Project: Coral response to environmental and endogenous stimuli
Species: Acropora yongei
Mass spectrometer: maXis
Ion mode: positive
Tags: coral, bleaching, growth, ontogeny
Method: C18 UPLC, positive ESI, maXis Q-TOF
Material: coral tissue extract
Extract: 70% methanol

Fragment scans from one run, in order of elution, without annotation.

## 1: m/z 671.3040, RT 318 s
666.6139(0.82), 636.8235(0.74), 630.2816(0.75), 523.8204(0.92), 509.2696(0.72), 489.0537(0.82), 471.1758(0.88), 445.9954(0.88), 413.1357(0.77), 367.2058(0.78), 351.2105(0.74), 335.0502(0.91), 332.1859(0.72), 313.1976(0.82), 311.1442(0.83), 294.1535(0.80), 279.1906(0.74), 193.0810(1.00), 190.0675(0.92), 179.1206(0.80), 160.1165(0.72), 55.9471(0.97)

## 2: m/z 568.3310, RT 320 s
562.7366(0.21), 550.3563(0.21), 500.5587(0.22), 465.2888(0.19), 444.2401(0.20), 443.2417(0.32), 442.2470(1.00), 436.8426(0.18), 431.1089(0.27), 429.3463(0.19), 396.8520(0.21), 395.1332(0.18), 365.1492(0.17), 336.1182(0.20), 306.1617(0.28), 294.1431(0.18), 236.0974(0.18), 149.0989(0.17), 137.1005(0.20), 123.0799(0.32), 105.1138(0.37), 104.1082(0.20)

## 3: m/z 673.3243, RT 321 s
671.3256(0.64), 493.2796(0.26), 433.2562(0.22), 349.2409(0.31), 275.2018(0.23), 265.9925(0.21), 258.1949(0.27), 257.1906(0.26), 239.1819(0.31), 229.1943(0.62), 215.1817(1.00), 213.1613(0.22), 201.1285(0.20), 197.1399(0.18), 179.1065(0.25), 175.1496(0.65), 173.1322(0.22), 163.0610(0.46), 139.0813(0.20), 135.1152(0.24), 121.0670(0.20), 119.0834(0.50)

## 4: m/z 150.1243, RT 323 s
148.1090(0.04), 136.1080(0.22), 136.0817(0.03), 136.0353(0.03), 135.1047(1.00), 134.9419(0.05), 134.9049(0.03), 134.0970(0.54), 133.0735(0.03), 123.0975(0.03), 121.0864(0.07), 120.0809(0.18), 119.0856(0.04), 116.9374(0.04), 108.0796(0.05), 107.0744(0.06), 106.0638(0.03), 104.0493(0.07), 103.0570(0.03), 95.0777(0.03), 93.0683(0.03), 88.9843(0.03)

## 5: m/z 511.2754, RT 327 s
356.1477(0.30), 277.2175(0.23), 257.1918(0.47), 239.1831(0.46), 229.1623(0.28), 215.1772(1.00), 213.1638(0.38), 201.1248(0.26), 199.1473(0.22), 197.1326(0.31), 187.1491(0.42), 175.1507(0.60), 171.1166(0.23), 162.1358(0.29), 159.1173(0.37), 147.1173(0.54), 145.1038(0.24), 135.1171(0.54), 135.0820(0.23), 133.1006(0.43), 131.0862(0.32), 105.0698(0.29)

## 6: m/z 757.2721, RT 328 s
714.3475(0.18), 714.3076(0.26), 713.2966(0.36), 712.2963(0.22), 697.3365(0.17), 551.2580(0.18), 537.2614(0.17), 473.1202(0.29), 455.1096(1.00), 439.1317(0.21), 437.0987(0.25), 383.0281(0.17), 363.0614(0.19), 361.2360(0.18), 355.0931(0.21), 332.9486(0.21), 322.0528(0.25), 321.0496(0.83), 311.0640(0.18), 291.0388(0.26), 235.1051(0.26), 219.0189(0.18)

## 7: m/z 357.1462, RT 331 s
315.1648(0.36), 311.0659(0.40), 293.0544(0.64), 277.0525(0.20), 276.1292(1.00), 228.0549(0.45), 219.0479(0.34), 219.0199(0.19), 204.1088(0.23), 203.0224(0.21), 195.1054(0.33), 191.0380(0.26), 186.0977(0.24), 173.0163(0.19), 170.9987(0.25), 158.9982(0.28), 156.0372(0.46), 149.0090(0.27), 147.0308(0.24), 133.1020(0.18), 131.0003(0.32), 121.0986(0.24)

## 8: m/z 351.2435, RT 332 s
259.2050(0.26), 241.1993(0.51), 189.1248(0.28), 187.1472(0.36), 186.9035(0.23), 185.1357(0.30), 176.1208(0.23), 175.1469(1.00), 163.1496(0.22), 161.1324(0.43), 159.1174(0.27), 157.1024(0.33), 147.1176(0.53), 143.0855(0.69), 139.1118(0.27), 133.1010(0.52), 131.0854(0.34), 122.1094(0.37), 121.1023(0.56), 119.0862(0.38), 117.0723(0.32), 105.0718(0.65)

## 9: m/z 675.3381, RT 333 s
351.2546(0.56), 277.2196(0.15), 259.2072(1.00), 242.1989(0.15), 241.1966(0.63), 177.1284(0.18), 175.1497(0.19), 175.1139(0.17), 173.1353(0.22), 171.1202(0.25), 163.1494(0.18), 163.1144(0.20), 163.0612(0.23), 161.1335(0.60), 159.1165(0.29), 157.1039(0.26), 149.1326(0.27), 147.1168(0.41), 145.0507(0.20), 133.1004(0.18), 119.0859(0.15), 105.0726(0.27)

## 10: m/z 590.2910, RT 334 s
588.3741(0.11), 572.3241(0.13), 505.2756(0.10), 504.2821(0.25), 503.2802(0.73), 486.2665(0.09), 485.2632(0.33), 468.2601(0.23), 423.3102(0.15), 418.2930(0.40), 406.3085(0.29), 405.3031(1.00), 387.2908(0.40), 332.2639(0.10), 331.2648(0.66), 242.0415(0.14), 184.0733(0.49), 179.1438(0.15), 175.1515(0.16), 133.0989(0.11), 106.0488(0.10), 104.1056(0.18)

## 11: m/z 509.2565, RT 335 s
507.2559(1.00), 469.1047(0.50), 449.2503(0.49), 410.2043(0.54), 397.8242(0.49), 396.2341(0.51), 393.2607(0.50), 390.3810(0.54), 383.2145(0.51), 363.2164(0.59), 360.8989(0.55), 338.2087(0.64), 322.9116(0.54), 277.1394(0.55), 270.9622(0.54), 251.1299(0.51), 234.1415(0.57), 210.0844(0.60), 203.0569(0.67), 185.0446(0.63), 177.1233(0.55), 142.0592(0.50)

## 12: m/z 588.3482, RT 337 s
570.3605(0.24), 513.0270(0.14), 503.2837(0.26), 482.3302(0.16), 406.8857(0.21), 405.8707(0.13), 405.3000(0.15), 403.2798(0.13), 401.2133(0.24), 387.2838(0.13), 346.9123(0.14), 331.2696(0.20), 277.1427(0.15), 263.1376(0.13), 246.0748(0.13), 233.2106(0.16), 217.1640(0.14), 184.0744(1.00), 179.1435(0.28), 173.0271(0.16), 135.0484(0.16), 104.1077(0.58)

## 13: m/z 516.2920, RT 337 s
498.3158(0.22), 458.2244(0.13), 456.2201(0.13), 439.2170(0.16), 421.1879(0.13), 404.8810(0.14), 321.1723(0.14), 300.9644(0.17), 288.9105(0.13), 284.1309(0.15), 281.1259(0.14), 214.1276(0.17), 212.0910(0.12), 185.0740(0.15), 184.0740(1.00), 182.0518(0.14), 158.9677(0.17), 149.0577(0.13), 123.1175(0.13), 119.0850(0.15), 105.1097(0.13), 104.1092(0.24)

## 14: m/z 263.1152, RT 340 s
261.1337(0.39), 203.0383(0.21), 191.0297(0.40), 185.0609(0.20), 167.0267(0.25), 164.0896(0.20), 158.9964(0.21), 156.0382(0.39), 148.0633(0.25), 147.0296(0.59), 140.9841(0.23), 139.0581(0.23), 132.0518(0.20), 131.0036(1.00), 130.0560(0.21), 116.9863(0.23), 112.9934(0.20), 111.0179(0.21), 110.9752(0.20), 103.0268(0.21), 98.9748(0.36), 97.0290(0.28)

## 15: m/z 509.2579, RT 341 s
491.2699(0.72), 465.3019(0.84), 447.2782(0.85), 437.2755(0.78), 422.9991(0.78), 407.2310(0.76), 350.2005(0.80), 307.1621(0.80), 287.1575(0.70), 264.2072(0.76), 233.1467(0.68), 229.2040(0.77), 226.9619(0.69), 203.1816(1.00), 195.1439(0.76), 194.0889(0.69), 187.1492(0.74), 185.0418(0.85), 109.0638(0.73), 107.9691(0.72), 95.0855(0.68), 91.0519(0.91)

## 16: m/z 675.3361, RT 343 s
673.3257(0.66), 547.8093(0.84), 539.9888(0.87), 534.2788(0.82), 526.1175(0.82), 472.0479(0.99), 457.1506(0.68), 437.2023(0.68), 372.2333(0.65), 351.1800(0.65), 331.1740(1.00), 321.1859(0.84), 319.1846(0.68), 311.0558(0.82), 309.1843(0.81), 261.2198(0.71), 259.2166(0.68), 203.1415(0.65), 177.1627(0.90), 171.1173(0.69), 123.1216(0.79), 107.0836(0.84)

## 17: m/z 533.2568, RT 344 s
473.2503(0.98), 444.1600(0.52), 443.2881(0.51), 404.8585(0.76), 399.2140(0.57), 373.8709(0.71), 373.1824(0.51), 371.2177(0.51), 361.1857(0.53), 356.0752(0.54), 337.1659(0.59), 325.1823(0.59), 291.1333(0.64), 275.1238(0.96), 240.0892(0.60), 203.0533(1.00), 191.0673(0.61), 185.0403(0.61), 181.0834(0.67), 163.0101(0.54), 147.0259(0.62), 126.0874(0.52)

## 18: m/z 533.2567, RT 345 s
524.4174(0.55), 473.2691(0.70), 438.2667(0.58), 407.2030(0.60), 406.2076(0.54), 390.0940(0.49), 387.1986(0.52), 372.2284(0.58), 319.1213(0.54), 309.1325(0.62), 303.1053(0.60), 261.1110(0.54), 259.0747(1.00), 228.0576(0.58), 203.0563(0.49), 197.0977(0.68), 184.0713(0.84), 159.1183(0.55), 152.0736(0.51), 148.9241(0.57), 140.1467(0.49), 123.0446(0.49)

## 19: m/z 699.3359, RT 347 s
639.2519(0.69), 621.2958(0.64), 618.3874(0.64), 530.2861(0.68), 530.1984(0.75), 468.1225(0.65), 455.2304(0.64), 445.1829(0.64), 423.1467(0.64), 402.1906(0.65), 393.6752(0.74), 383.0276(0.81), 381.1293(0.67), 379.9724(0.63), 359.1808(0.67), 338.1978(0.73), 335.2289(0.65), 313.1501(1.00), 275.1259(0.85), 255.1480(0.85), 194.0973(0.70), 149.1307(0.75)

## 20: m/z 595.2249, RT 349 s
593.3212(0.21), 551.2639(0.19), 537.2954(0.20), 535.2931(0.51), 453.2071(0.18), 436.6765(0.18), 425.3396(0.18), 403.0571(0.18), 375.1810(0.18), 316.1707(0.18), 315.1604(0.33), 311.0631(0.47), 293.1816(0.20), 293.0543(1.00), 283.0379(0.19), 275.0463(0.36), 255.1702(0.18), 237.0268(0.17), 219.0157(0.38), 191.0703(0.18), 173.0164(0.20), 158.9965(0.23)

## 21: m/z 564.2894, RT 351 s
562.3215(0.07), 510.8925(0.07), 507.2325(0.12), 506.2315(0.25), 505.2326(1.00), 498.9884(0.07), 461.2159(0.08), 415.0471(0.08), 382.2466(0.10), 374.8302(0.08), 359.2581(0.18), 350.1520(0.07), 293.1713(0.09), 264.2169(0.07), 241.0124(0.07), 209.0731(0.07), 204.0551(0.07), 199.0357(0.07), 171.0968(0.08), 146.9836(0.12), 119.0835(0.07), 104.1073(0.46)

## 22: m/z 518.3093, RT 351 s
501.3217(0.08), 500.3201(0.09), 430.2418(0.03), 419.1318(0.04), 375.1809(0.03), 367.2173(0.03), 336.2839(0.03), 335.2474(0.04), 328.8463(0.03), 299.1820(0.03), 287.1372(0.03), 258.1093(0.10), 222.9770(0.03), 185.0781(0.06), 184.0742(1.00), 166.0630(0.04), 163.0205(0.03), 137.1355(0.03), 125.0028(0.05), 122.1082(0.03), 105.1095(0.05), 104.1079(0.29)

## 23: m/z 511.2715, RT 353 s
466.2726(0.25), 352.2742(0.25), 351.2491(0.26), 333.2504(0.39), 259.2075(1.00), 242.2034(0.29), 208.1303(0.26), 199.1452(0.37), 187.1473(0.39), 185.1369(0.33), 176.1562(0.40), 175.1505(0.34), 171.1211(0.39), 159.1186(0.46), 149.1348(0.25), 147.1173(0.34), 145.0995(0.30), 123.1175(0.40), 121.1024(0.39), 119.0849(0.35), 105.0681(0.33), 93.0684(0.33)

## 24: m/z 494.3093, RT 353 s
361.2278(0.09), 311.2615(0.21), 292.8987(0.10), 259.2074(0.08), 259.1369(0.09), 237.1383(0.10), 199.0470(0.09), 185.0808(0.12), 184.0733(1.00), 165.0801(0.10), 161.1319(0.13), 160.1114(0.10), 157.1013(0.08), 155.0774(0.09), 142.0283(0.09), 137.1332(0.08), 129.0682(0.13), 124.9987(0.16), 121.1008(0.09), 119.0873(0.08), 104.1083(0.31), 97.0302(0.08)

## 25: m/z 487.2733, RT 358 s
455.1960(0.66), 431.2206(0.67), 429.2639(0.70), 410.9138(0.67), 403.2686(0.79), 343.7981(0.89), 314.8056(0.81), 305.3196(0.87), 299.1544(1.00), 295.0483(0.62), 264.9627(0.67), 246.1402(0.70), 237.0371(0.79), 219.1539(0.68), 217.1969(0.79), 207.0607(0.66), 203.0498(0.74), 193.1971(0.70), 193.0837(0.67), 189.0591(0.71), 185.0390(0.68), 121.1062(0.70)

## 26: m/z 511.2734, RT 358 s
509.3012(0.28), 421.2979(0.20), 351.0724(0.20), 349.2588(0.19), 349.2327(0.18), 325.8541(0.18), 308.1079(0.20), 300.9918(0.23), 293.0621(0.19), 292.8782(0.19), 243.7823(0.21), 241.1954(0.25), 225.0769(0.20), 191.0675(0.18), 185.1306(0.22), 185.0472(0.19), 177.0914(0.20), 173.0050(0.21), 135.1154(0.21), 132.1042(0.42), 105.1117(0.22), 104.1079(1.00)

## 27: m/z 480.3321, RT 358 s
458.1901(0.13), 422.2993(0.12), 390.2549(0.11), 341.1795(0.11), 313.2010(0.14), 309.2418(0.31), 280.1656(0.12), 259.9512(0.11), 253.0477(0.12), 193.0864(0.13), 184.0746(0.81), 181.0515(0.12), 176.9908(0.13), 169.0413(0.11), 166.0659(0.13), 155.0154(0.12), 149.1330(0.13), 124.9974(0.16), 119.0878(0.11), 105.1117(0.11), 104.1069(1.00), 104.0554(0.14)

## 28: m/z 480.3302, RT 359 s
478.2609(0.16), 423.2812(0.17), 374.0673(0.18), 337.2427(0.15), 317.2004(0.18), 309.2388(0.32), 293.1301(0.18), 290.9670(0.15), 270.9488(0.16), 219.1332(0.16), 197.0834(0.16), 187.1456(0.15), 186.0826(0.16), 184.0736(1.00), 155.0142(0.35), 123.1184(0.15), 123.0842(0.18), 112.1297(0.21), 107.9649(0.16), 105.1124(0.29), 104.1065(1.00), 93.0702(0.15)

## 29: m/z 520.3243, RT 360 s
520.3276(0.15), 473.3550(0.10), 457.3127(0.09), 453.8822(0.10), 453.0667(0.12), 446.1547(0.09), 379.1963(0.09), 375.6548(0.11), 365.1642(0.10), 349.1990(0.13), 337.1441(0.14), 333.0747(0.09), 305.1317(0.10), 293.0620(0.10), 235.1350(0.10), 231.1059(0.11), 221.0522(0.10), 209.1391(0.10), 207.1350(0.10), 189.1602(0.10), 184.0734(1.00), 104.1041(0.11)

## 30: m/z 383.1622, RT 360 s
368.2032(0.22), 367.1936(0.36), 323.1616(0.19), 311.0692(0.28), 303.1459(0.19), 302.1470(1.00), 294.0606(0.20), 293.0544(0.48), 237.0622(0.20), 228.0585(0.42), 223.1521(0.18), 222.1217(0.22), 221.1185(0.65), 219.0578(0.32), 187.1538(0.18), 179.1045(0.19), 177.0040(0.25), 158.0255(0.18), 156.0379(0.37), 149.0138(0.24), 133.1044(0.36), 123.0812(0.21)

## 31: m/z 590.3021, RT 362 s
532.2498(0.25), 531.2470(0.46), 521.3815(0.07), 479.2709(0.07), 458.9742(0.07), 408.2584(0.18), 407.2551(0.35), 387.1669(0.07), 385.2722(0.21), 356.0455(0.07), 349.2066(0.11), 342.9794(0.10), 342.2169(0.06), 302.9145(0.06), 251.0986(0.07), 219.0979(0.08), 192.1115(0.08), 147.9904(0.07), 146.9827(1.00), 123.0865(0.07), 115.0569(0.07), 91.0519(0.08)

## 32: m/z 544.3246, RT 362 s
537.2045(0.11), 487.2839(0.09), 445.1466(0.10), 443.2549(0.10), 403.1686(0.13), 395.4795(0.12), 385.9696(0.13), 355.1748(0.11), 342.2279(0.11), 317.1722(0.10), 270.9424(0.12), 242.0856(0.11), 185.0742(0.11), 184.0746(1.00), 175.1449(0.10), 157.0813(0.12), 140.9582(0.10), 137.1028(0.11), 124.9949(0.09), 113.0547(0.10), 107.9649(0.11), 104.1110(0.11)

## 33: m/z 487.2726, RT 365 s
465.8179(0.81), 447.2620(0.74), 441.3138(0.78), 431.2585(0.72), 347.0648(0.95), 343.1791(0.71), 323.2411(0.78), 311.1446(0.69), 301.0614(0.76), 297.8792(0.98), 297.1892(0.84), 292.1367(0.76), 281.1697(0.91), 251.1364(0.97), 246.9969(1.00), 242.0923(0.76), 203.0287(0.81), 181.0572(0.79), 178.1049(0.79), 159.1160(0.71), 158.9679(0.84), 131.0224(0.93)

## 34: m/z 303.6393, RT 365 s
296.0620(0.16), 265.1043(0.12), 240.0998(0.14), 240.0351(0.24), 236.9885(0.12), 224.1061(0.12), 212.2416(0.31), 210.9725(0.12), 192.9579(0.23), 184.0747(1.00), 181.0242(0.14), 180.9551(0.23), 167.0469(0.15), 162.9475(0.22), 150.0329(0.12), 149.0385(0.11), 146.1107(0.14), 139.0323(0.10), 124.9984(0.26), 112.9918(0.38), 106.1121(0.10), 104.1088(0.13)

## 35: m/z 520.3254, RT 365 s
518.2291(0.14), 462.3195(0.14), 429.2647(0.12), 427.2796(0.15), 415.1735(0.14), 387.1012(0.12), 335.6776(0.13), 321.2001(0.12), 303.1576(0.12), 257.1548(0.12), 251.0860(0.14), 215.0812(0.12), 207.1728(0.13), 185.0858(0.13), 184.0738(1.00), 177.1315(0.13), 165.0982(0.12), 137.0588(0.15), 125.0018(0.15), 121.1032(0.12), 104.1071(0.32), 95.0119(0.16)

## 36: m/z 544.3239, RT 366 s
542.3607(0.05), 529.3238(0.05), 528.3333(0.05), 527.3288(0.07), 526.3381(0.08), 483.2461(0.08), 432.4825(0.05), 365.1421(0.05), 333.1553(0.05), 265.1788(0.07), 263.1378(0.05), 258.1118(0.06), 215.1804(0.06), 185.0782(0.12), 184.0756(1.00), 181.0249(0.05), 173.0838(0.06), 159.0883(0.05), 151.0398(0.06), 145.1500(0.10), 133.1013(0.05), 104.1083(0.40)

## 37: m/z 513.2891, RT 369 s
451.8689(0.78), 429.0494(0.79), 391.2343(0.92), 388.9310(0.72), 380.8997(0.71), 379.1461(0.83), 356.8645(0.76), 336.9323(0.72), 315.0774(0.69), 310.1057(0.74), 259.1175(0.93), 255.9525(0.75), 254.9601(0.81), 254.9379(0.76), 243.2108(0.71), 241.1946(1.00), 231.1816(0.89), 182.1375(0.74), 172.0978(0.79), 166.1351(0.90), 147.9856(0.81), 137.0981(0.75)

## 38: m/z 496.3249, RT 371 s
477.3506(0.07), 434.2584(0.08), 419.1675(0.09), 387.0918(0.07), 364.2174(0.07), 363.1889(0.08), 355.2004(0.08), 314.2932(0.09), 265.1326(0.08), 244.2108(0.07), 222.1659(0.08), 186.0797(0.08), 185.0780(0.08), 184.1159(0.10), 184.0738(1.00), 166.0759(0.10), 158.9648(0.07), 151.0711(0.07), 146.9968(0.07), 124.9972(0.07), 123.0818(0.07), 117.0677(0.07)

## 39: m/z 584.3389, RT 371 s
563.3732(0.04), 546.3582(0.04), 544.3564(0.05), 528.2830(0.04), 527.2885(0.10), 526.2852(0.49), 525.2814(1.00), 481.2546(0.14), 426.2662(0.10), 425.2698(0.10), 423.2478(0.04), 369.2060(0.04), 349.1465(0.05), 317.1752(0.04), 314.1662(0.04), 309.2052(0.04), 301.1759(0.04), 230.0600(0.04), 181.0859(0.04), 137.0653(0.04), 104.1085(0.05), 95.0814(0.04)

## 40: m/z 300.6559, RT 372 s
278.1074(0.56), 271.1279(0.60), 237.0831(0.59), 234.1370(1.00), 234.0683(0.82), 215.0604(0.51), 192.0839(0.53), 187.1103(0.51), 178.0833(0.62), 164.0613(0.54), 159.1157(0.51), 149.0042(0.51), 144.0729(0.53), 133.1057(0.59), 132.1000(0.62), 131.0006(0.60), 118.0735(0.55), 117.0679(0.85), 112.9934(0.52), 109.0970(0.52), 105.1117(0.56), 104.1078(0.54)

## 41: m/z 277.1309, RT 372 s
259.9544(0.15), 245.0268(0.20), 240.9320(0.21), 239.1437(0.15), 237.1106(0.15), 227.0577(0.16), 215.1304(0.19), 212.9932(0.14), 207.1036(0.12), 191.1087(0.13), 183.0008(0.16), 173.9565(0.18), 171.0915(0.16), 154.9535(0.18), 149.0965(0.14), 149.0239(1.00), 133.0689(0.27), 131.0017(0.38), 116.0302(0.23), 109.0679(0.15), 98.9747(0.14), 97.1007(0.20)

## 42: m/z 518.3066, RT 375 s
516.3265(0.05), 460.2509(0.32), 459.2485(1.00), 451.1750(0.04), 415.2246(0.06), 408.8464(0.04), 352.9688(0.04), 329.2032(0.04), 314.2777(0.06), 313.2722(0.27), 288.0548(0.05), 241.0770(0.04), 206.0508(0.04), 202.9572(0.04), 193.0807(0.04), 193.0337(0.04), 187.9141(0.04), 163.0736(0.04), 146.9825(0.22), 145.0969(0.04), 119.0855(0.05), 104.1065(0.41)

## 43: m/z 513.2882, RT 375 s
495.8363(0.29), 454.2873(1.00), 453.2837(0.43), 423.7970(0.27), 359.8102(0.33), 329.1960(0.24), 326.1483(0.27), 323.1900(0.35), 320.9970(0.31), 289.1096(0.25), 283.1211(0.25), 278.1470(0.24), 248.1078(0.31), 247.0869(0.26), 242.2897(0.28), 221.1113(0.30), 169.1084(0.27), 144.0655(0.34), 129.1358(0.27), 123.0819(0.60), 121.0547(0.32), 104.1075(0.50)

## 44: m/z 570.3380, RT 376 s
553.3531(0.19), 552.3328(0.13), 509.2681(0.25), 496.2581(0.12), 483.2439(0.14), 471.1497(0.12), 387.2917(0.17), 327.2423(0.14), 324.2109(0.13), 253.1997(0.13), 229.1618(0.14), 185.0770(0.13), 184.0744(1.00), 175.1555(0.14), 173.0211(0.16), 167.1088(0.14), 149.1306(0.15), 140.1442(0.12), 113.0611(0.13), 105.1097(0.13), 104.1072(0.72), 91.0614(0.18)

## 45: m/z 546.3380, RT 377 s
529.3461(0.11), 528.3451(0.21), 457.2856(0.23), 412.8080(0.11), 391.3015(0.10), 349.2402(0.14), 345.2647(0.12), 319.2278(0.25), 318.9149(0.11), 291.1608(0.10), 265.1494(0.16), 258.1075(0.11), 229.0202(0.11), 185.1560(0.13), 185.0703(0.25), 184.9660(0.13), 184.0755(1.00), 165.0928(0.11), 125.0016(0.14), 123.0424(0.10), 105.1118(0.11), 104.1074(0.38)

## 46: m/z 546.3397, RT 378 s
528.3531(0.25), 505.3345(0.20), 492.3424(0.20), 485.2639(0.27), 465.0573(0.17), 461.2797(0.17), 459.3113(0.17), 457.2986(0.35), 441.2972(0.21), 363.3035(0.21), 339.1632(0.18), 290.2515(0.17), 263.0892(0.17), 260.0668(0.18), 258.1064(0.16), 220.0712(0.20), 209.9286(0.20), 184.0730(1.00), 167.0008(0.23), 123.1175(0.17), 105.1159(0.20), 104.1079(0.17)

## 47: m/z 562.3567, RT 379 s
501.8767(0.25), 465.2151(0.21), 393.2321(0.25), 362.2377(0.22), 361.1590(0.22), 329.1092(0.25), 314.2651(0.22), 313.2690(0.28), 311.1260(0.23), 309.1773(0.21), 295.1128(0.36), 293.2048(0.35), 291.2282(0.21), 290.9905(0.29), 251.1608(0.27), 237.1042(0.28), 236.1276(0.23), 209.0727(0.24), 194.0691(0.28), 171.0627(0.27), 132.1018(0.39), 104.1074(1.00)

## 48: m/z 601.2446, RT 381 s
599.2838(0.65), 599.2448(0.61), 557.7703(0.66), 514.1439(0.62), 507.2067(0.70), 442.1985(0.84), 423.2393(0.93), 373.2625(0.65), 343.9780(0.68), 334.3683(0.74), 321.2176(0.77), 317.2104(0.99), 295.1056(0.62), 251.1605(0.82), 212.9491(0.62), 193.0776(0.72), 191.0697(1.00), 179.1467(0.61), 171.1145(0.72), 151.1101(0.69), 129.0746(0.93), 105.0727(0.77)

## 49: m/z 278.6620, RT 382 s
277.1059(0.17), 269.0945(0.17), 265.2593(0.22), 263.8028(0.18), 261.1621(0.20), 249.1340(0.19), 240.0307(0.21), 232.0083(0.19), 228.9797(0.26), 210.9705(0.54), 210.9302(0.17), 198.9711(0.34), 192.9560(0.68), 184.0751(0.53), 172.9530(0.26), 170.9717(0.20), 162.9487(0.18), 154.9435(0.67), 143.0903(0.24), 136.9307(1.00), 118.9211(0.33), 104.1091(0.33)

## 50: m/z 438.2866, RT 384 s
364.2603(0.06), 285.2989(0.05), 284.2969(0.15), 267.2881(0.20), 266.2858(1.00), 155.0113(0.07)

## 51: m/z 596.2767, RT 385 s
520.3828(0.05), 510.2632(0.05), 509.2549(0.06), 507.1994(0.05), 491.2039(0.05), 467.9029(0.05), 411.2881(0.10), 390.3045(0.15), 389.3039(0.28), 337.1216(0.05), 264.9696(0.11), 260.0252(0.05), 251.1236(0.05), 208.0003(1.00), 186.1399(0.06), 185.1343(0.04), 146.9823(0.10), 121.1053(0.08), 120.9653(0.18), 110.0206(0.08), 105.1118(0.05), 95.0914(0.06)

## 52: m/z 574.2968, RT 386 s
403.2996(0.05), 390.3110(0.46), 389.3058(1.00), 371.2905(0.04), 318.0879(0.03), 313.2746(0.06), 297.2601(0.04), 203.1806(0.06), 185.1310(0.05), 185.0750(0.05), 184.0743(0.52), 131.0840(0.07), 127.1111(0.04), 125.0015(0.10), 123.1171(0.06), 121.1001(0.07), 109.1004(0.05), 107.0857(0.06), 105.0722(0.03), 98.9828(0.04), 95.0857(0.10), 91.0548(0.04)

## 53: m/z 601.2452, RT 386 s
583.3604(0.59), 492.7670(0.47), 481.1601(0.60), 417.9354(0.48), 407.2797(0.58), 403.1374(0.63), 402.0593(0.54), 393.2624(0.48), 375.8911(0.52), 373.2642(0.62), 371.2177(0.57), 342.0224(0.57), 307.0195(0.54), 277.1828(0.47), 260.2020(0.75), 250.9504(0.53), 233.0802(0.47), 208.0043(0.66), 184.0742(1.00), 183.1223(0.53), 159.0783(0.54), 133.1036(0.50)

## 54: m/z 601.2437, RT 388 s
529.7765(0.62), 511.2546(1.00), 507.4167(0.57), 489.2340(0.53), 456.8195(0.67), 441.0664(0.55), 417.2637(0.57), 409.2494(0.54), 373.1982(0.58), 371.2177(0.61), 347.2199(0.54), 345.0169(0.85), 344.1488(0.53), 241.0000(0.54), 224.0986(0.50), 201.1414(0.62), 191.0592(0.55), 181.1238(0.58), 171.1046(0.68), 159.1182(0.67), 132.0928(0.51), 110.1033(0.68)

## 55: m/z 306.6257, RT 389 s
295.1611(0.24), 263.1020(0.19), 228.9790(0.42), 227.1807(0.18), 218.1211(0.20), 211.1153(0.22), 210.9649(0.89), 207.0578(0.18), 202.0937(0.18), 197.9478(0.18), 192.9589(0.76), 183.9902(0.18), 177.1693(0.20), 172.9538(0.43), 158.0431(0.18), 154.9421(0.37), 136.9331(1.00), 133.1043(0.17), 121.1008(0.30), 119.0921(0.17), 105.0669(0.21), 98.9787(0.18)

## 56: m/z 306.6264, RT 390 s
298.1396(0.21), 246.9897(0.26), 235.9903(0.18), 232.0706(0.22), 229.0924(0.22), 228.9796(0.53), 225.0917(0.18), 215.0457(0.19), 213.1626(0.19), 210.9693(0.69), 209.0499(0.19), 207.1351(0.18), 205.1122(0.21), 193.9589(0.22), 192.9559(1.00), 174.9480(0.30), 172.9479(0.28), 154.9450(0.74), 136.9607(0.19), 136.9320(0.61), 131.0882(0.19), 106.0462(0.30)

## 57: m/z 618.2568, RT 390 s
579.3955(0.10), 544.6842(0.09), 532.2498(0.39), 531.2467(1.00), 529.2294(0.09), 514.2383(0.11), 513.2323(0.41), 513.1618(0.09), 512.0939(0.10), 433.3223(0.09), 416.8246(0.10), 389.3179(0.09), 311.1860(0.09), 270.1468(0.10), 235.9995(0.10), 235.0012(0.15), 216.9871(0.17), 215.0836(0.11), 179.1018(0.09), 161.0974(0.09), 149.0940(0.09), 106.0626(0.10)

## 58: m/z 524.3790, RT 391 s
507.4033(0.09), 506.3879(0.15), 429.8577(0.09), 425.2447(0.08), 403.1845(0.10), 394.2909(0.09), 378.2011(0.09), 371.2322(0.08), 259.0406(0.09), 258.9093(0.08), 237.1569(0.16), 237.1014(0.09), 236.1505(1.00), 223.1462(0.09), 210.9736(0.10), 184.0684(0.11), 179.1045(0.08), 124.0931(0.08), 112.0476(0.09), 107.0878(0.08), 106.0641(0.08), 100.1184(0.10)

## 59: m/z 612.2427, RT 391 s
549.2408(0.19), 527.2450(0.18), 526.2335(0.30), 525.2289(0.22), 524.8817(0.14), 519.2478(0.14), 517.2272(0.19), 512.8057(0.16), 508.2213(0.49), 507.2182(1.00), 465.2371(0.15), 409.8452(0.15), 377.2574(0.14), 371.2247(0.21), 351.1505(0.18), 265.0941(0.16), 263.1277(0.14), 219.1420(0.17), 213.1674(0.19), 195.1131(0.14), 191.1169(0.15), 181.1183(0.23)

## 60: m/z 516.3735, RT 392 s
514.3385(0.38), 513.3079(0.64), 429.1024(0.36), 419.6690(0.48), 413.2441(0.41), 406.2428(0.37), 377.2685(0.49), 365.2361(0.53), 357.0897(0.36), 345.2604(0.43), 327.1373(0.39), 321.1966(0.43), 320.3696(0.47), 238.1134(0.45), 229.7643(0.36), 228.8693(0.50), 158.9599(0.44), 152.9851(0.40), 132.1016(0.49), 123.0399(0.88), 105.1014(0.40), 104.1092(1.00)
